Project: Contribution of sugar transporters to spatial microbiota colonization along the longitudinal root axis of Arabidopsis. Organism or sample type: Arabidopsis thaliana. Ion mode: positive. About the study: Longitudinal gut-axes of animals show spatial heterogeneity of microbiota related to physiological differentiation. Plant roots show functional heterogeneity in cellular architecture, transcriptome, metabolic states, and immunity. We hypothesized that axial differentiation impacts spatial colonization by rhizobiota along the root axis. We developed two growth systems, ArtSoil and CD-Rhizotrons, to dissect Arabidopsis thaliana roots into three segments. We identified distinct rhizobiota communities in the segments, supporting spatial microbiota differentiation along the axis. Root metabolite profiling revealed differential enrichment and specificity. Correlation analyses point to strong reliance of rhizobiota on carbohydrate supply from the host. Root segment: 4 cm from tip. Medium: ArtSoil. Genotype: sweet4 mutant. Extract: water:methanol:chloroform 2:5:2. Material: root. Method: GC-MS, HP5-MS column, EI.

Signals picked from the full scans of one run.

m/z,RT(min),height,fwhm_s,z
160.0,5.12,2.4e3,2,-
161.0,5.12,1.4e3,2,-
122.9,5.13,1.9e3,1,-
94.5,5.13,1.2e4,1,-
162.0,5.13,1.2e4,1,-
138.0,5.13,1.1e4,1,-
137.0,5.13,1.0e4,1,-
208.0,5.13,8.8e3,1,-
99.0,5.13,6.1e3,3,-
115.0,5.13,6.0e3,2,-
111.0,5.13,4.7e3,2,-
121.0,5.13,4.6e3,1,-
139.0,5.13,2.8e3,2,-
209.0,5.13,2.5e3,1,-
159.0,5.13,1.5e3,1,-
141.0,5.13,5.0e3,1,-
157.0,5.13,4.6e3,1,-
237.0,5.13,1.6e3,1,1
158.0,5.13,1.4e3,1,-
98.1,5.15,5.0e3,3,-
67.9,5.15,1.3e3,1,-
235.0,5.20,1.4e3,1,-
221.1,5.20,2.8e3,2,1
66.9,5.22,2.8e3,3,-
223.0,5.22,1.6e3,1,-
173.1,5.23,4.0e3,1,-
66.9,5.25,2.7e3,6,-
178.0,5.25,1.3e3,1,-
85.1,5.27,8.4e3,2,-
204.1,5.30,3.5e3,1,-
189.0,5.30,2.1e3,1,-
159.1,5.30,9.9e3,1,-
160.0,5.31,2.4e3,2,-
112.0,5.31,3.6e3,2,-
144.9,5.31,2.4e3,1,-
90.0,5.31,8.3e3,2,-
97.0,5.31,4.4e3,2,-
116.0,5.31,3.2e3,2,-
92.0,5.31,3.0e3,2,-
198.0,5.31,2.9e3,1,-
